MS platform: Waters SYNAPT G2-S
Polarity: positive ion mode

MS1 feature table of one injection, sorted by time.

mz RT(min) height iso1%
762.6593 9.77 9.2e3 -
512.7378 9.77 8.9e3 -
428.7940 9.77 8.7e3 -
162.1127 9.85 6.4e5 6
103.0391 9.85 4.5e4 -
452.6977 9.85 1.9e4 -
132.0768 9.85 1.5e4 -
370.7526 9.85 1.5e4 -
102.0913 9.85 1.2e4 -
590.6094 9.85 1.1e4 46
333.0857 9.97 7.6e4 -
447.0235 9.97 5.2e4 -
639.2001 9.97 4.2e4 -
189.1233 9.97 9.0e3 -
304.1748 10.20 2.1e5 -
136.0618 10.20 1.3e5 -
130.0499 10.20 9.8e4 -
348.0694 10.20 8.6e4 -
385.1276 10.26 2.8e5 -
556.2161 10.26 1.0e5 25
422.1044 10.26 7.9e4 12
304.1973 10.26 1.2e4 -
588.1883 10.35 4.8e5 24
334.1856 10.35 1.7e5 -
110.0713 10.35 1.6e5 -
276.1444 10.35 7.5e4 -
156.0768 10.35 7.2e4 -
459.1464 10.35 4.5e4 -
236.0795 10.35 3.5e4 -
189.0869 10.35 2.1e4 -
678.2885 10.35 1.7e4 -
229.1541 10.35 1.2e4 -
283.1216 10.35 1.2e4 -
555.2322 10.41 2.6e4 -
274.1867 10.41 2.3e4 -
252.0724 10.41 2.3e4 -
302.1589 10.41 2.3e4 -
332.1698 10.47 3.0e5 -
146.1177 10.47 2.2e5 -
347.0844 10.47 7.3e4 -
273.1076 10.47 5.0e4 -
291.1180 10.47 4.2e4 -
309.1284 10.47 3.4e4 15
225.0868 10.47 2.8e4 -
147.0765 10.47 2.2e4 -
208.0604 10.47 2.0e4 -
758.2190 10.47 1.0e4 72
290.1593 10.55 8.3e5 -
288.1438 10.55 1.8e5 -
350.0838 10.55 5.4e4 -
288.2277 10.55 2.6e4 -
572.2098 10.55 1.4e4 -
270.0636 10.61 4.7e4 -
252.0532 10.61 2.5e4 -
488.0818 10.61 2.0e4 -
450.1258 10.61 1.4e4 -
276.1439 10.70 1.8e6 11
160.1332 10.70 7.5e5 -
262.1283 10.70 2.4e5 -
101.0597 10.70 7.2e4 -
296.0657 10.76 7.5e5 7
236.9921 10.76 1.2e5 -
598.0326 10.76 2.8e4 -
376.1954 10.76 2.6e4 -
258.1102 10.84 4.9e6 8
104.1072 10.84 2.6e6 4
348.0697 10.84 5.5e5 10
184.0733 10.84 2.9e5 -
560.0767 10.84 1.4e5 -
124.9999 10.84 4.5e4 -
290.1814 10.84 1.4e4 -
306.1541 10.90 6.0e5 13
381.0783 10.90 4.8e5 12
324.1282 10.90 1.2e5 11
162.0761 10.90 7.2e4 -
342.1381 10.90 6.7e4 13
145.0496 10.90 4.9e4 -
144.0654 10.90 4.1e4 -
138.0550 10.90 3.7e4 -
325.1123 10.90 2.4e4 -
428.0353 10.90 2.4e4 -
127.0390 10.90 2.1e4 -
204.0867 10.90 1.8e4 -
186.0763 10.90 1.6e4 -
163.0599 10.90 1.4e4 -
320.1694 10.90 1.4e4 -
126.0551 10.90 1.3e4 -
274.0915 10.96 2.4e4 -
273.1075 10.96 2.4e4 -
225.0866 10.96 1.6e4 -
208.0601 10.96 1.4e4 -
310.1754 10.96 9.9e3 24
345.1262 11.05 4.5e4 -
369.2123 11.05 3.8e4 20
357.2122 11.05 3.8e4 18
365.1047 11.11 1.8e6 12
348.0697 11.11 4.9e5 10
136.0618 11.11 2.2e5 -
280.0916 11.11 7.7e4 8
221.0182 11.11 3.4e4 -
421.1205 11.11 1.7e4 -
550.1248 11.11 1.5e4 -
392.0330 11.19 6.4e5 -
370.0513 11.19 6.2e5 -
615.1727 11.19 4.8e4 24
405.1466 11.19 3.8e4 -
631.1469 11.19 3.4e4 24
234.9974 11.19 2.7e4 -
250.0933 11.19 1.7e4 -
164.9300 11.25 1.9e5 -
186.9118 11.25 9.3e4 -
426.9899 11.25 5.6e4 10
104.9923 11.25 5.0e4 -
260.1712 11.25 4.3e4 -
186.9953 11.25 3.4e4 -
282.1532 11.25 1.0e4 -
128.9536 11.34 2.6e5 -
369.0060 11.34 1.7e5 -
347.0243 11.34 1.2e5 -
316.9200 11.34 5.7e4 -
234.9173 11.34 3.1e4 -
292.9589 11.34 2.8e4 -
414.1288 11.34 2.4e4 -
446.8451 11.34 2.0e4 -
408.1463 11.34 2.0e4 -
356.9121 11.34 1.6e4 -
398.9219 11.34 1.6e4 -
422.8835 11.34 1.6e4 -
250.9485 11.34 1.4e4 -
438.9148 11.34 1.3e4 -
480.9248 11.34 1.2e4 -
462.8760 11.34 1.2e4 -
274.9097 11.40 4.0e4 -
379.0835 11.40 3.5e4 -
340.8812 11.40 3.2e4 -
305.0837 11.40 2.4e4 11
380.8732 11.40 2.1e4 -
486.8370 11.40 1.1e4 -
144.9274 11.40 8.8e3 -
274.9900 11.46 1.2e5 -
256.9795 11.46 1.1e5 -
142.9481 11.46 6.9e4 -
493.1618 11.46 2.6e4 -
206.9404 11.46 2.0e4 -
124.9375 11.46 1.9e4 -
401.2129 11.46 1.9e4 -
120.9661 11.54 1.3e4 -
234.9973 11.61 6.2e4 -
354.1385 11.61 1.3e4 -
364.1205 11.69 5.3e5 11
380.0941 11.69 1.6e5 13
244.0787 11.69 3.9e4 -
324.0447 11.69 2.0e4 -
246.1557 11.69 1.1e4 -
253.0081 11.69 9.7e3 -
428.0352 11.75 3.4e5 11
450.0170 11.75 1.6e5 -
136.0618 11.75 6.8e4 6
594.2946 11.75 1.1e4 -
250.0928 11.75 9.8e3 -
758.2185 11.75 9.0e3 -
324.1282 11.84 6.9e5 -
342.1387 11.84 5.8e5 12
306.1177 11.84 3.9e5 -
162.0761 11.84 1.4e5 -
180.0866 11.84 1.0e5 -
144.0655 11.84 8.3e4 -
222.0968 11.84 8.1e4 -
259.1284 11.84 2.5e4 -
213.1228 11.84 2.2e4 -
283.0184 11.90 1.6e5 6
346.0399 11.90 5.8e4 -
265.0078 11.90 5.7e4 -
204.0863 11.90 5.0e4 -
112.0505 11.90 4.6e4 -
702.1236 11.90 3.2e4 -
184.0731 11.90 3.1e4 -
126.0549 11.90 2.1e4 -
305.0002 11.90 1.6e4 -
138.0549 11.90 1.3e4 -
273.1076 11.90 9.0e3 -
349.0695 11.96 4.1e4 -
130.0499 11.96 3.9e4 -
457.1667 11.96 3.9e4 -
109.0284 11.96 1.3e4 -
207.0049 11.96 1.2e4 -
710.8538 11.96 1.2e4 -
425.2375 11.96 9.2e3 -
277.1024 12.05 6.4e4 -
148.0606 12.05 2.0e4 -
258.1093 12.05 9.2e3 -
640.0425 12.11 1.2e5 -
450.0170 12.11 2.8e4 -
428.0353 12.19 4.3e5 11
812.4046 12.19 3.8e4 20
130.0862 12.19 1.7e4 -
450.1572 12.19 9.9e3 -
508.0012 12.25 3.2e5 12
566.1924 12.25 1.9e5 -
283.0183 12.25 9.3e4 -
